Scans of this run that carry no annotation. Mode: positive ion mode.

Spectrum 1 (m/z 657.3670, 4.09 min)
M/Z: 657.233 657.367
Abund: 10 1000

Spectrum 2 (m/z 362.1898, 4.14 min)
M/Z: 177.117 227.061 359.688 362.193
Abund: 178 208 309 1000

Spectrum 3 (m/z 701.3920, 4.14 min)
M/Z: 701.392 701.736
Abund: 1000 9

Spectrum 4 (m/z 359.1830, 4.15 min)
M/Z: 133.085 145.016 152.056 163.025 174.069 177.109 183.074 189.045 207.054 218.105 227.102 233.069 240.117 251.076 321.123 359.181
Abund: 212 230 359 199 279 316 206 290 222 372 196 491 244 206 375 1000

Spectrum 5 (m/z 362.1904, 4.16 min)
M/Z: 133.082 207.053 362.192
Abund: 184 177 1000

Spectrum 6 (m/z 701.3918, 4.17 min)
M/Z: 701.391
Abund: 1000

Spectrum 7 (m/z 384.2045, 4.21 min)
M/Z: 133.085 144.072 177.112 277.098 381.697 384.203
Abund: 101 160 130 118 99 1000

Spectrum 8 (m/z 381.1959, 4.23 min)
M/Z: 133.084 161.065 163.030 177.109 189.043 196.086 205.092 207.053 218.102 233.072 240.114 249.120 251.080 277.096 284.136 337.165 359.180 381.194
Abund: 367 208 174 167 295 348 174 159 250 307 181 269 249 399 196 243 216 1000

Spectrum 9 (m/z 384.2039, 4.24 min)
M/Z: 381.702 384.205
Abund: 397 1000

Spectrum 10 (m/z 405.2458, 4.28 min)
M/Z: 133.084 144.078 152.055 161.064 177.108 189.042 196.086 207.054 233.074 277.093 321.115 403.208 403.712 405.245
Abund: 75 144 75 83 148 90 196 72 130 80 78 343 118 1000

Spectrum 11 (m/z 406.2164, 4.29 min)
M/Z: 144.074 177.108 243.116 404.201 406.216
Abund: 62 71 56 111 1000

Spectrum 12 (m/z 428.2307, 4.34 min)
M/Z: 133.084 144.072 177.112 189.041 243.126 425.726 426.215 428.232
Abund: 59 49 81 54 46 101 45 1000

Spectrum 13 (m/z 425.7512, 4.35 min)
M/Z: 133.084 144.076 145.023 177.110 178.113 189.046 196.083 233.069 277.094 403.204 403.714
Abund: 623 333 285 1000 296 293 481 707 282 320 325

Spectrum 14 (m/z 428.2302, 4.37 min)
M/Z: 177.106 233.073 428.231
Abund: 75 74 1000

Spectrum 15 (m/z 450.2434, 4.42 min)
M/Z: 133.083 144.071 177.110 233.064 447.235 447.736 450.244
Abund: 56 55 52 57 87 107 1000

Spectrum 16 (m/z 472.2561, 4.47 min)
M/Z: 133.084 144.073 177.110 218.103 251.079 469.251 469.743 470.247 472.255
Abund: 50 34 65 30 28 62 40 32 1000

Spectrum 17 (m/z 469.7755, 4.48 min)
M/Z: 133.085 144.075 161.059 166.087 177.109 196.086 233.069 262.122 447.241
Abund: 792 913 746 937 607 798 694 665 1000

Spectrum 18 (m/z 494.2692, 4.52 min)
M/Z: 133.085 144.075 166.089 306.150 469.254 491.258 491.772 492.260 494.271
Abund: 63 29 44 27 28 71 73 27 1000

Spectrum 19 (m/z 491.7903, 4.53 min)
M/Z: 133.086 144.075 177.110 249.114
Abund: 1000 594 627 225

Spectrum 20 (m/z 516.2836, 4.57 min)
M/Z: 133.086 144.072 166.089 177.112 513.277 513.762 514.272 516.281
Abund: 68 49 45 79 73 52 58 1000

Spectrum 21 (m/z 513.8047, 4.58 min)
M/Z: 133.086 144.076 166.090 177.112 221.130
Abund: 1000 475 483 833 314

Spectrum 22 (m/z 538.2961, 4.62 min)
M/Z: 133.087 144.076 166.083 188.104 535.283 535.792 538.296
Abund: 79 82 61 75 52 78 1000

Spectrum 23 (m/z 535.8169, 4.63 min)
M/Z: 133.084 144.074 166.084 177.112 221.138
Abund: 786 685 658 1000 711

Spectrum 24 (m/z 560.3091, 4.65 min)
M/Z: 133.087 166.088 557.293 560.309
Abund: 92 47 47 1000

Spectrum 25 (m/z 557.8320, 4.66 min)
M/Z: 133.084 144.072 177.112 188.103 218.095
Abund: 688 1000 734 693 663

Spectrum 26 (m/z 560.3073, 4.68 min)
M/Z: 221.136 557.794 560.309
Abund: 72 87 1000

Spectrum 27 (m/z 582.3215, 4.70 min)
M/Z: 133.082 144.074 166.090 177.111 579.818 582.323
Abund: 83 58 43 61 55 1000

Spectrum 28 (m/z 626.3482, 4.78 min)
M/Z: 133.085 166.096 623.836 624.334 626.347
Abund: 51 68 66 53 1000

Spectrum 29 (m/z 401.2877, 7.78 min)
M/Z: 281.247 296.294 297.297 298.300 299.303 399.179 401.288
Abund: 16 468 115 19 11 27 1000

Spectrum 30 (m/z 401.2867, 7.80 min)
M/Z: 142.932 239.236 281.245 296.294 297.298 298.301 319.223 399.179 399.306 401.285
Abund: 27 34 31 949 306 27 24 56 26 1000

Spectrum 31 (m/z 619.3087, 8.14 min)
M/Z: 133.086 499.360 500.358 617.369 619.310
Abund: 26 102 37 102 1000

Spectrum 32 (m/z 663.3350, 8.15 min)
M/Z: 543.389 544.385 563.397 661.399 663.336
Abund: 38 18 18 138 1000

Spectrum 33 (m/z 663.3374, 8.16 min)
M/Z: 133.083 543.386 563.401 661.394 663.334
Abund: 28 40 26 188 1000

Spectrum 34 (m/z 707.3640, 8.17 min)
M/Z: 177.110 587.409 605.437 606.426 607.431 705.433 707.364
Abund: 43 56 49 37 36 87 1000

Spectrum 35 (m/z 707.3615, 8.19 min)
M/Z: 587.417 605.430 606.431 607.422 705.410 707.360
Abund: 25 40 48 46 85 1000

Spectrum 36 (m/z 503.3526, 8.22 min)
M/Z: 407.198 503.353
Abund: 50 1000

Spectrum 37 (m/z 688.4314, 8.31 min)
M/Z: 133.087 144.076 169.196 177.110 188.104 333.187 683.382 685.438 688.428
Abund: 184 74 53 131 55 69 52 52 1000

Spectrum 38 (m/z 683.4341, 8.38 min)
M/Z: 683.434
Abund: 1000

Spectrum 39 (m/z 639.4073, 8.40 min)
M/Z: 553.297 639.408
Abund: 25 1000

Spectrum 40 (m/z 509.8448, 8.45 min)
M/Z: 133.083 144.073 177.115 331.172 377.211 381.185 421.224 507.329 508.330
Abund: 72 44 40 30 38 60 55 1000 486

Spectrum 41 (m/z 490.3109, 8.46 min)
M/Z: 133.087 144.078 177.110 289.161 333.195 419.231 487.315 487.803 490.309
Abund: 59 99 112 73 63 64 73 53 1000

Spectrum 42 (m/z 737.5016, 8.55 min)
M/Z: 737.500
Abund: 1000

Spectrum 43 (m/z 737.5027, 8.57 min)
M/Z: 734.554 737.502
Abund: 29 1000

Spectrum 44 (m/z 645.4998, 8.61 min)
M/Z: 117.090 131.066 133.085 134.087 161.114 169.192 177.112 213.220 221.140 257.248 258.248 301.273 415.260 459.284 495.390 627.464 628.469 645.496
Abund: 109 53 1000 83 51 154 703 80 133 119 51 116 62 137 70 251 99 157

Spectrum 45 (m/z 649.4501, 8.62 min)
M/Z: 133.085 649.451
Abund: 6 1000

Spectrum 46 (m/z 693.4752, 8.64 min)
M/Z: 693.474
Abund: 1000

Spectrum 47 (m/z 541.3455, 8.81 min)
M/Z: 133.087 144.074 166.090 177.108 210.113 221.132 283.267 289.165 333.190 340.322 341.317 377.210 399.257 479.242 541.343
Abund: 111 77 54 89 35 37 54 44 56 68 43 55 51 35 1000

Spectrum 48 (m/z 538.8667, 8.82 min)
M/Z: 133.084 144.076 166.087 177.115 221.140 222.137 289.163 333.187 340.319 377.215 399.280 525.273
Abund: 588 529 383 740 734 349 391 1000 560 554 332 357

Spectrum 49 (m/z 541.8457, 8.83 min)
M/Z: 144.078 289.162 333.189 340.322 377.211 378.215 539.334 541.845
Abund: 112 68 94 74 65 81 80 1000

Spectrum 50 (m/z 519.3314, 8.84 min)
M/Z: 133.085 144.077 162.987 177.112 188.100 232.065 287.135 333.188 359.202 361.198 375.206 377.213 516.315 517.370 519.331
Abund: 53 47 52 51 37 31 24 39 33 27 40 42 36 257 1000

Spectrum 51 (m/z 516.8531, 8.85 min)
M/Z: 133.084 144.073 166.086 177.110 178.112 188.108 199.094 287.140 333.185 377.218
Abund: 1000 639 708 796 239 262 292 352 317 548

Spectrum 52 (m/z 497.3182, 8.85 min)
M/Z: 133.086 177.110 199.082 333.182 377.210 378.225 427.205 494.304 494.809 495.319 497.319
Abund: 60 83 39 105 45 49 54 35 43 56 1000

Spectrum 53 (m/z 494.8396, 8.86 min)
M/Z: 133.083 144.076 177.109 289.161 333.188 377.221 385.247
Abund: 1000 607 658 603 453 547 286

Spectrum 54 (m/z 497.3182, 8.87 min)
M/Z: 133.083 144.077 166.088 177.112 333.184 427.201 463.238 494.814 497.318
Abund: 53 41 40 82 45 33 40 60 1000

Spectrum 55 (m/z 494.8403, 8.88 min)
M/Z: 133.083 144.072 166.089 177.112 188.094 221.136 289.160 333.191 375.192 377.207 413.287 463.236
Abund: 936 708 289 1000 297 395 911 447 314 422 314 308

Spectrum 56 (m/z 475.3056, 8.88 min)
M/Z: 133.086 144.075 177.110 311.299 333.187 473.342 475.304
Abund: 82 65 109 58 44 349 1000

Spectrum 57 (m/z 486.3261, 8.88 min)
M/Z: 133.084 311.294
Abund: 370 1000

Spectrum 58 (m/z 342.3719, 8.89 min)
M/Z: 298.344 342.372
Abund: 35 1000

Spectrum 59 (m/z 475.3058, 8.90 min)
M/Z: 133.085 144.076 166.089 177.112 188.103 289.158 311.298 333.191 375.198 472.293 472.791 473.345 475.306
Abund: 82 95 43 60 33 43 34 90 43 57 39 247 1000

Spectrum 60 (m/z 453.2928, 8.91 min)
M/Z: 133.086 144.075 162.028 177.114 233.062 333.189 375.193 453.293
Abund: 43 45 35 38 55 64 34 1000

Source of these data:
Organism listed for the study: Homo sapiens
Instrument: maXis
Health: no asthma
Material: child mattress dust
Data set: Mattress Dust
